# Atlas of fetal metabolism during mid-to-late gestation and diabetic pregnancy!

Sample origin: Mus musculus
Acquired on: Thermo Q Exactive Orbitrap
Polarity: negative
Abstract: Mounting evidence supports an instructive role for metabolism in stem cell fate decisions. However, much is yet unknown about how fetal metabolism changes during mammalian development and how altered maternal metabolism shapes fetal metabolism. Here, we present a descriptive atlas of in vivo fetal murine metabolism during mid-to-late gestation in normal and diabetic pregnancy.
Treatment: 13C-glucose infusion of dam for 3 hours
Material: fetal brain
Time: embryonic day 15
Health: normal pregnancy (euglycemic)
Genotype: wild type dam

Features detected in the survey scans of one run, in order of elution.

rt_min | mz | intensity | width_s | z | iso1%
0.38 | 166.047 | 2.5e4 | 44 | - | -
0.49 | 166.064 | 1.6e4 | 17 | - | -
0.55 | 182.997 | 2.1e4 | 14 | - | -
0.66 | 166.077 | 2.6e4 | 21 | - | -
0.66 | 449.200 | 8.3e3 | 34 | - | -
0.72 | 99.007 | 8.5e3 | 41 | - | -
0.78 | 183.027 | 4.8e4 | 44 | - | -
0.78 | 167.052 | 2.3e4 | 27 | - | -
0.94 | 166.030 | 2.0e4 | 30 | - | -
1.00 | 166.060 | 2.3e4 | 41 | - | -
1.00 | 184.894 | 1.1e4 | 27 | - | -
1.05 | 154.945 | 8.4e3 | 58 | - | -
1.05 | 96.991 | 8.2e3 | 20 | - | -
1.11 | 182.956 | 7.3e4 | 27 | - | -
1.11 | 166.064 | 1.8e4 | 24 | - | -
1.17 | 166.038 | 9.9e3 | 17 | - | -
1.39 | 773.530 | 2.0e5 | 18 | 1 | 70
1.39 | 808.508 | 2.0e5 | 15 | - | -
1.39 | 92.727 | 1.5e5 | 11 | - | -
1.39 | 878.493 | 1.3e5 | 12 | - | -
1.39 | 786.528 | 1.3e5 | 9 | 1 | 57
1.39 | 881.513 | 1.3e5 | 15 | - | -
1.39 | 908.538 | 1.2e5 | 15 | - | -
1.39 | 782.494 | 1.2e5 | 18 | - | -
1.39 | 98.396 | 1.1e5 | 9 | - | -
1.39 | 819.514 | 1.0e5 | 12 | - | -
1.39 | 910.552 | 9.9e4 | 15 | - | -
1.39 | 758.494 | 9.8e4 | 14 | - | -
1.39 | 745.499 | 9.6e4 | 15 | - | -
1.39 | 732.478 | 9.3e4 | 17 | - | -
1.39 | 880.509 | 9.0e4 | 15 | - | -
1.39 | 841.498 | 8.0e4 | 12 | - | -
1.39 | 855.498 | 7.7e4 | 17 | - | -
1.39 | 856.507 | 7.6e4 | 12 | - | -
1.39 | 907.527 | 7.0e4 | 15 | - | -
1.39 | 769.498 | 5.2e4 | 15 | - | -
1.39 | 770.503 | 5.1e4 | 11 | - | -
1.39 | 862.557 | 5.1e4 | 11 | - | -
1.39 | 817.498 | 5.0e4 | 12 | - | -
1.44 | 367.356 | 8.4e4 | 17 | - | -
1.44 | 335.151 | 8.0e4 | 24 | - | -
1.44 | 714.504 | 7.6e4 | 30 | - | -
1.44 | 716.519 | 7.3e4 | 41 | - | -
1.44 | 736.489 | 7.0e4 | 32 | - | -
1.44 | 637.303 | 6.7e4 | 14 | - | -
1.44 | 681.293 | 6.6e4 | 24 | - | -
1.44 | 564.341 | 6.0e4 | 14 | - | -
1.44 | 345.128 | 5.7e4 | 14 | - | -
1.44 | 688.489 | 5.5e4 | 44 | - | -
1.44 | 339.325 | 4.8e4 | 20 | - | -
1.44 | 84.724 | 4.4e4 | 14 | - | -
1.44 | 742.536 | 4.1e4 | 32 | - | -
1.49 | 368.261 | 1.7e5 | 24 | 1 | 32
1.49 | 283.313 | 1.5e5 | 24 | - | -
1.49 | 331.263 | 1.4e5 | 23 | - | -
1.49 | 342.246 | 1.3e5 | 32 | - | -
1.49 | 313.077 | 9.3e4 | 20 | - | -
1.49 | 182.987 | 9.2e4 | 64 | - | -
1.49 | 307.193 | 8.6e4 | 17 | - | -
1.49 | 283.232 | 8.6e4 | 17 | - | -
1.49 | 421.224 | 8.6e4 | 24 | - | -
1.49 | 329.247 | 8.3e4 | 20 | - | -
1.49 | 411.346 | 7.9e4 | 24 | - | -
1.49 | 776.544 | 7.8e4 | 32 | - | -
1.49 | 183.009 | 7.8e4 | 20 | - | -
1.49 | 182.934 | 6.8e4 | 24 | - | -
1.49 | 359.143 | 6.7e4 | 20 | - | -
1.49 | 297.119 | 6.1e4 | 17 | - | -
1.49 | 85.170 | 5.9e4 | 35 | - | -
1.49 | 326.146 | 5.4e4 | 11 | - | -
1.49 | 362.235 | 5.1e4 | 14 | - | -
1.49 | 297.278 | 4.9e4 | 17 | - | -
1.49 | 778.521 | 4.7e4 | 26 | - | -
1.49 | 250.143 | 4.4e4 | 17 | - | -
1.53 | 864.535 | 2.0e5 | 32 | 1 | 62
1.53 | 311.294 | 1.9e5 | 27 | 1 | 27
1.53 | 91.176 | 1.5e5 | 38 | - | -
1.53 | 400.305 | 1.5e5 | 26 | 1 | 38
1.53 | 227.108 | 1.5e5 | 9 | - | -
1.53 | 267.091 | 1.4e5 | 15 | - | -
1.53 | 555.270 | 1.3e5 | 23 | - | -
1.53 | 88.173 | 1.2e5 | 32 | - | -
1.53 | 293.177 | 1.1e5 | 24 | - | -
1.53 | 373.167 | 1.1e5 | 15 | - | -
1.53 | 838.520 | 9.5e4 | 24 | 1 | 51
1.53 | 305.247 | 9.3e4 | 23 | - | -
1.53 | 387.182 | 9.3e4 | 32 | - | -
1.53 | 341.177 | 9.1e4 | 18 | - | -
1.53 | 321.172 | 8.2e4 | 17 | - | -
1.53 | 70.816 | 7.1e4 | 26 | - | -
1.53 | 88.060 | 7.1e4 | 38 | - | -
1.53 | 806.587 | 6.7e4 | 38 | - | -
1.53 | 295.122 | 6.6e4 | 23 | - | -
1.53 | 804.572 | 6.4e4 | 32 | - | -
1.53 | 483.272 | 6.2e4 | 26 | - | -
1.53 | 267.231 | 5.5e4 | 29 | - | -
1.53 | 854.587 | 5.5e4 | 26 | - | -
1.53 | 93.730 | 5.3e4 | 20 | - | -
1.53 | 223.027 | 5.2e4 | 11 | - | -
1.53 | 372.273 | 5.2e4 | 24 | - | -
1.53 | 403.304 | 4.5e4 | 18 | - | -
1.53 | 96.285 | 4.1e4 | 32 | - | -
1.58 | 298.237 | 2.0e5 | 21 | 1 | 21
1.58 | 271.226 | 1.9e5 | 18 | - | -
1.58 | 401.288 | 1.8e5 | 18 | - | -
1.58 | 280.293 | 1.8e5 | 26 | - | -
1.58 | 336.325 | 1.7e5 | 26 | - | -
1.58 | 280.230 | 1.7e5 | 18 | - | -
1.58 | 280.326 | 1.6e5 | 21 | - | -
1.58 | 299.258 | 1.5e5 | 20 | - | -
1.58 | 255.340 | 1.3e5 | 15 | - | -
1.58 | 255.280 | 1.2e5 | 26 | - | -
1.58 | 270.206 | 1.1e5 | 18 | - | -
1.58 | 281.214 | 9.8e4 | 27 | - | -
1.58 | 249.184 | 9.3e4 | 18 | - | -
1.58 | 255.289 | 9.3e4 | 21 | - | -
1.58 | 356.279 | 8.6e4 | 24 | - | -
1.58 | 239.200 | 7.3e4 | 15 | - | -
1.58 | 91.287 | 7.2e4 | 35 | - | -
1.58 | 371.278 | 7.0e4 | 21 | - | -
1.58 | 327.162 | 6.9e4 | 23 | - | -
1.58 | 251.200 | 6.7e4 | 15 | - | -
1.58 | 323.167 | 6.6e4 | 11 | - | -
1.58 | 568.265 | 6.5e4 | 18 | - | -
1.58 | 322.237 | 6.4e4 | 24 | - | -
1.58 | 801.572 | 6.0e4 | 35 | - | -
1.58 | 778.556 | 5.8e4 | 41 | - | -
1.58 | 341.268 | 5.5e4 | 14 | - | -
1.58 | 313.237 | 5.4e4 | 29 | - | -
1.58 | 307.274 | 5.4e4 | 27 | - | -
1.58 | 241.180 | 5.2e4 | 21 | - | -
1.58 | 393.275 | 4.9e4 | 24 | - | -
1.58 | 358.241 | 4.8e4 | 26 | - | -
1.58 | 91.063 | 4.6e4 | 29 | - | -
1.58 | 283.191 | 4.6e4 | 18 | - | -
1.58 | 84.946 | 4.5e4 | 29 | - | -
1.58 | 828.571 | 3.8e4 | 23 | - | -
1.58 | 239.128 | 3.4e4 | 27 | - | -
1.63 | 329.268 | 2.1e5 | 26 | - | -
1.63 | 326.268 | 2.0e5 | 26 | - | -
1.63 | 239.058 | 1.8e5 | 30 | - | -
1.63 | 339.226 | 1.8e5 | 24 | - | -
1.63 | 248.079 | 1.4e5 | 20 | - | -
1.63 | 340.247 | 1.3e5 | 27 | - | -
1.63 | 269.138 | 1.3e5 | 21 | - | -
1.63 | 227.166 | 1.3e5 | 18 | - | -
1.63 | 276.232 | 1.2e5 | 24 | - | -
1.63 | 244.136 | 1.1e5 | 15 | - | -
1.63 | 341.242 | 1.0e5 | 21 | - | -
1.63 | 355.166 | 9.9e4 | 24 | - | -
1.63 | 763.557 | 9.2e4 | 33 | - | -
1.63 | 255.263 | 8.1e4 | 17 | - | -
1.63 | 341.279 | 8.0e4 | 24 | - | -
1.63 | 225.184 | 7.5e4 | 18 | - | -
1.63 | 323.269 | 5.6e4 | 24 | - | -
1.63 | 890.552 | 5.3e4 | 26 | - | -
1.63 | 335.185 | 5.2e4 | 29 | - | -
1.63 | 799.559 | 5.1e4 | 29 | - | -
1.63 | 528.307 | 4.7e4 | 21 | - | -
1.63 | 806.551 | 4.7e4 | 29 | - | -
1.63 | 70.317 | 4.3e4 | 18 | - | -
1.63 | 777.545 | 3.8e4 | 23 | - | -
1.68 | 312.253 | 1.9e5 | 24 | - | -
1.68 | 280.200 | 1.8e5 | 21 | - | -
1.68 | 524.296 | 1.5e5 | 21 | - | -
1.68 | 198.185 | 1.3e5 | 18 | - | -
1.68 | 211.132 | 1.3e5 | 24 | - | -
1.68 | 253.143 | 1.0e5 | 15 | - | -
1.68 | 255.121 | 9.2e4 | 15 | - | -
1.68 | 310.310 | 8.9e4 | 29 | - | -
1.68 | 308.222 | 7.5e4 | 18 | - | -
1.68 | 619.286 | 7.5e4 | 21 | - | -
1.68 | 604.322 | 7.3e4 | 18 | - | -
1.68 | 213.148 | 6.6e4 | 18 | - | -
1.68 | 255.174 | 6.4e4 | 18 | - | -
1.68 | 824.579 | 6.3e4 | 35 | - | -
1.68 | 734.909 | 6.2e4 | 15 | - | -
1.68 | 278.298 | 4.8e4 | 18 | - | -
1.68 | 169.121 | 4.8e4 | 21 | - | -
1.73 | 500.275 | 2.0e5 | 21 | 1 | 32
1.73 | 314.269 | 1.8e5 | 18 | - | -
1.73 | 155.106 | 1.8e5 | 15 | - | -
1.73 | 848.595 | 1.6e5 | 45 | 1 | 52
1.73 | 478.291 | 1.5e5 | 24 | 1 | 32
1.73 | 599.317 | 1.2e5 | 30 | - | -
1.73 | 401.158 | 9.4e4 | 24 | - | -
1.73 | 464.312 | 7.5e4 | 24 | - | -
1.73 | 270.115 | 7.2e4 | 12 | - | -
1.73 | 645.445 | 5.9e4 | 38 | - | -
1.73 | 210.148 | 3.8e4 | 18 | - | -
1.78 | 436.281 | 2.1e5 | 18 | - | -
1.78 | 720.893 | 1.8e5 | 27 | 2 | 76
1.78 | 343.189 | 1.6e5 | 21 | - | -
1.78 | 233.075 | 1.3e5 | 12 | - | -
1.78 | 141.090 | 1.2e5 | 18 | - | -
1.78 | 328.248 | 8.5e4 | 21 | - | -
1.78 | 580.322 | 8.4e4 | 18 | - | -
1.78 | 185.116 | 7.2e4 | 24 | - | -
1.78 | 187.132 | 5.7e4 | 27 | - | -
1.78 | 155.070 | 5.7e4 | 27 | - | -
1.78 | 150.947 | 5.4e4 | 18 | - | -
1.78 | 182.896 | 5.2e4 | 64 | - | -
1.78 | 227.127 | 4.6e4 | 24 | - | -
1.78 | 540.328 | 3.9e4 | 12 | - | -
1.78 | 91.174 | 3.3e4 | 44 | - | -
1.83 | 170.117 | 2.1e5 | 24 | - | -
1.83 | 242.175 | 1.8e5 | 15 | - | -
1.83 | 554.306 | 1.4e5 | 18 | 1 | 30
1.83 | 528.290 | 1.3e5 | 18 | - | -
1.83 | 409.234 | 1.2e5 | 24 | - | -
1.83 | 465.142 | 1.2e5 | 15 | - | -
1.83 | 173.117 | 1.2e5 | 21 | - | -
1.83 | 431.134 | 1.0e5 | 32 | - | -
1.83 | 257.138 | 8.1e4 | 15 | - | -
1.83 | 735.410 | 5.6e4 | 15 | - | -
1.83 | 99.043 | 5.5e4 | 21 | - | -
1.83 | 243.159 | 5.5e4 | 21 | - | -
1.83 | 113.059 | 5.1e4 | 36 | - | -
1.88 | 415.138 | 1.1e5 | 12 | - | -
1.88 | 313.118 | 9.5e4 | 12 | - | -
1.88 | 345.205 | 8.6e4 | 18 | - | -
1.88 | 241.107 | 5.5e4 | 12 | - | -
1.88 | 156.101 | 4.4e4 | 24 | - | -
1.88 | 213.112 | 4.3e4 | 12 | - | -
1.88 | 249.148 | 3.6e4 | 75 | - | -
1.93 | 188.037 | 1.3e5 | 9 | - | -
1.93 | 171.101 | 1.3e5 | 27 | - | -
1.93 | 127.075 | 8.6e4 | 15 | - | -
1.93 | 156.026 | 8.3e4 | 18 | - | -
1.93 | 916.466 | 8.1e4 | 12 | 2 | 99
1.93 | 145.085 | 7.5e4 | 15 | - | -
1.93 | 482.252 | 6.6e4 | 30 | 2 | 59
1.93 | 145.122 | 5.3e4 | 15 | - | -
1.93 | 243.122 | 5.1e4 | 15 | - | -
1.93 | 218.048 | 5.0e4 | 12 | - | -
1.93 | 227.091 | 3.8e4 | 50 | - | -
1.98 | 159.064 | 2.1e5 | 12 | - | -
1.98 | 157.085 | 1.8e5 | 12 | - | -
1.98 | 199.096 | 1.6e5 | 15 | - | -
1.98 | 183.101 | 1.3e5 | 15 | - | -
1.98 | 254.115 | 1.3e5 | 12 | - | -
1.98 | 149.059 | 1.1e5 | 9 | - | -
1.98 | 378.239 | 1.0e5 | 9 | - | -
1.98 | 173.080 | 7.9e4 | 34 | - | -
1.98 | 187.096 | 7.8e4 | 21 | - | -
1.98 | 201.111 | 7.6e4 | 27 | - | -
1.98 | 152.070 | 7.3e4 | 21 | - | -
1.98 | 185.080 | 7.3e4 | 52 | - | -
1.98 | 169.085 | 6.2e4 | 34 | - | -
1.98 | 184.096 | 5.8e4 | 18 | - | -
1.98 | 229.107 | 5.7e4 | 15 | - | -
1.98 | 200.127 | 5.5e4 | 15 | - | -
1.98 | 241.143 | 4.6e4 | 21 | - | -
1.98 | 233.101 | 4.5e4 | 21 | - | -
1.98 | 215.091 | 4.5e4 | 60 | - | -
1.98 | 363.216 | 3.8e4 | 12 | - | -
1.98 | 213.076 | 3.5e4 | 60 | - | -
1.98 | 224.091 | 3.2e4 | 41 | - | -
1.98 | 93.016 | 2.9e4 | 307 | - | -
2.03 | 165.054 | 1.1e5 | 22 | - | -
2.03 | 273.090 | 7.8e4 | 25 | - | -
2.03 | 113.023 | 7.4e4 | 50 | - | -
2.03 | 192.065 | 6.6e4 | 25 | - | -
2.03 | 201.075 | 5.4e4 | 50 | - | -
2.03 | 299.112 | 5.3e4 | 16 | - | -
2.03 | 210.079 | 3.2e4 | 286 | - | -
2.08 | 170.995 | 1.9e5 | 159 | - | -
2.08 | 172.990 | 1.7e5 | 16 | - | -
2.08 | 145.049 | 1.2e5 | 54 | - | -
2.08 | 140.070 | 8.7e4 | 73 | - | -
2.08 | 184.060 | 8.4e4 | 76 | - | -
2.08 | 191.101 | 5.4e4 | 29 | - | -
2.08 | 102.062 | 3.8e4 | 57 | - | -
2.08 | 201.123 | 2.5e4 | 38 | - | -
2.08 | 185.128 | 2.1e4 | 29 | - | -
2.08 | 271.074 | 1.8e4 | 19 | - | -
2.14 | 158.080 | 9.6e4 | 48 | - | -
2.14 | 310.128 | 5.1e4 | 31 | - | -
2.14 | 118.049 | 4.2e4 | 67 | - | -
2.14 | 143.914 | 3.9e4 | 25 | - | -
2.14 | 244.117 | 2.6e4 | 35 | - | -
2.19 | 237.090 | 1.3e5 | 60 | - | -
2.19 | 178.049 | 8.2e4 | 38 | - | -
2.19 | 126.000 | 6.3e4 | 26 | - | -
2.19 | 179.010 | 4.7e4 | 22 | - | -
2.19 | 139.005 | 4.5e4 | 98 | - | -
2.19 | 200.037 | 3.2e4 | 25 | - | -
2.19 | 106.942 | 3.0e4 | 29 | - | -
2.19 | 103.918 | 2.6e4 | 12 | - | -
2.19 | 88.002 | 1.8e4 | 105 | - | -
2.19 | 187.115 | 1.7e4 | 41 | - | -
2.24 | 231.133 | 4.0e4 | 51 | - | -
2.24 | 187.059 | 2.9e4 | 105 | - | -
2.24 | 904.548 | 2.3e4 | 51 | - | -
2.24 | 184.931 | 2.1e4 | 223 | - | -
2.24 | 275.102 | 2.0e4 | 41 | - | -
2.24 | 77.013 | 1.8e4 | 264 | - | -
2.24 | 161.080 | 1.4e4 | 51 | - | -
2.29 | 296.081 | 1.3e5 | 38 | 1 | 12
2.29 | 149.026 | 7.2e4 | 38 | - | -
2.29 | 136.990 | 2.1e4 | 83 | - | -
2.29 | 125.059 | 1.8e4 | 51 | - | -
2.29 | 188.033 | 1.7e4 | 35 | - | -
2.34 | 232.117 | 9.4e4 | 51 | - | -
2.34 | 234.079 | 1.4e4 | 16 | - | -
2.40 | 121.042 | 1.3e5 | 29 | - | -
2.40 | 121.063 | 9.2e4 | 29 | - | -
2.40 | 146.026 | 8.4e4 | 45 | - | -
2.40 | 121.031 | 7.9e4 | 16 | - | -
2.40 | 77.038 | 4.5e4 | 32 | - | -
2.40 | 93.033 | 3.9e4 | 161 | - | -
2.40 | 121.035 | 2.6e4 | 32 | - | -
2.45 | 188.985 | 1.4e5 | 16 | - | -
2.45 | 121.043 | 9.8e4 | 26 | - | -
2.45 | 184.966 | 4.4e4 | 38 | - | -
2.45 | 127.050 | 3.6e4 | 38 | - | -
2.45 | 174.021 | 3.5e4 | 41 | - | -
2.45 | 160.023 | 2.5e4 | 124 | - | -
2.51 | 241.081 | 1.9e5 | 32 | 1 | 14
2.51 | 121.012 | 8.6e4 | 25 | - | -
2.51 | 121.010 | 5.0e4 | 23 | - | -
2.51 | 304.077 | 5.0e4 | 32 | - | -
2.51 | 277.058 | 5.0e4 | 26 | - | -
2.51 | 257.076 | 4.8e4 | 32 | - | -
2.51 | 130.929 | 4.6e4 | 57 | - | -
2.51 | 114.935 | 3.5e4 | 35 | - | -
2.51 | 132.866 | 3.3e4 | 38 | - | -
2.51 | 182.929 | 3.1e4 | 60 | - | -
2.51 | 121.047 | 2.9e4 | 19 | - | -
2.51 | 132.928 | 2.1e4 | 38 | - | -
2.51 | 166.045 | 2.1e4 | 38 | - | -
2.51 | 125.899 | 1.8e4 | 41 | - | -
2.51 | 116.933 | 1.8e4 | 22 | - | -
2.51 | 134.863 | 1.6e4 | 26 | - | -
2.51 | 279.055 | 1.6e4 | 19 | - | -
2.56 | 121.039 | 1.4e5 | 29 | - | -
2.56 | 121.019 | 5.0e4 | 32 | - | -
2.56 | 411.186 | 4.1e4 | 32 | - | -
2.56 | 99.007 | 3.1e4 | 79 | - | -
2.56 | 876.517 | 2.0e4 | 64 | - | -
2.56 | 479.212 | 2.0e4 | 22 | - | -
2.56 | 276.053 | 2.0e4 | 38 | - | -
2.56 | 178.033 | 1.7e4 | 32 | - | -
2.61 | 210.006 | 6.5e4 | 29 | - | -
2.61 | 121.018 | 4.8e4 | 29 | - | -
2.61 | 174.076 | 3.6e4 | 83 | - | -
2.61 | 182.979 | 2.8e4 | 35 | - | -
2.61 | 182.945 | 2.6e4 | 67 | - | -
2.61 | 112.997 | 1.6e4 | 102 | - | -
2.66 | 194.011 | 1.9e5 | 35 | 1 | 12
2.66 | 144.011 | 6.5e4 | 45 | - | -
2.66 | 121.036 | 4.4e4 | 22 | - | -
2.66 | 126.054 | 2.3e4 | 124 | - | -
2.66 | 194.904 | 1.6e4 | 51 | - | -
2.66 | 138.986 | 1.5e4 | 86 | - | -
2.66 | 125.897 | 1.2e4 | 26 | - | -
2.72 | 188.055 | 7.3e4 | 77 | - | -
2.72 | 100.021 | 6.8e4 | 48 | - | -
2.72 | 184.966 | 4.7e4 | 45 | - | -
2.72 | 197.021 | 2.3e4 | 25 | - | -
2.72 | 709.348 | 1.9e4 | 13 | - | -
2.72 | 175.059 | 1.2e4 | 26 | - | -
2.72 | 94.991 | 1.1e4 | 19 | - | -
2.77 | 177.021 | 1.8e5 | 32 | 1 | 9
2.77 | 191.081 | 5.3e4 | 35 | - | -
2.77 | 138.054 | 3.5e4 | 45 | - | -
2.77 | 290.028 | 3.2e4 | 115 | - | -
2.77 | 187.107 | 2.9e4 | 70 | - | -
2.77 | 312.009 | 2.5e4 | 32 | - | -
2.77 | 209.089 | 1.6e4 | 42 | - | -
2.77 | 145.024 | 1.3e4 | 13 | - | -
2.77 | 156.941 | 1.2e4 | 16 | - | -
2.82 | 113.034 | 8.8e4 | 35 | - | -
2.82 | 217.118 | 5.7e4 | 48 | - | -
2.82 | 137.034 | 4.8e4 | 45 | - | -
2.82 | 167.052 | 2.5e4 | 239 | - | -
2.82 | 140.976 | 2.3e4 | 108 | - | -
2.82 | 199.016 | 2.2e4 | 19 | - | -
2.82 | 277.118 | 1.5e4 | 29 | - | -
2.82 | 195.042 | 1.4e4 | 32 | - | -
2.82 | 343.061 | 1.0e4 | 22 | - | -
2.88 | 192.032 | 8.7e4 | 38 | - | -
2.88 | 314.134 | 2.0e4 | 51 | - | -
2.88 | 255.046 | 1.7e4 | 26 | - | -
2.88 | 230.138 | 1.6e4 | 38 | - | -
2.88 | 220.935 | 1.6e4 | 19 | - | -
2.88 | 88.047 | 1.2e4 | 45 | - | -
2.93 | 133.990 | 1.4e5 | 29 | - | -
2.93 | 215.102 | 3.8e4 | 44 | - | -
2.93 | 160.096 | 1.9e4 | 57 | - | -
2.93 | 264.090 | 1.3e4 | 32 | - | -
2.93 | 158.117 | 1.3e4 | 29 | - | -
2.98 | 252.086 | 5.4e4 | 44 | - | -
2.98 | 243.133 | 5.2e4 | 76 | - | -
2.98 | 223.074 | 4.9e4 | 41 | - | -
2.98 | 158.044 | 4.6e4 | 41 | - | -
2.98 | 460.191 | 3.5e4 | 22 | - | -
2.98 | 397.170 | 3.4e4 | 19 | - | -
2.98 | 290.062 | 3.1e4 | 32 | - | -
2.98 | 263.043 | 3.0e4 | 22 | - | -
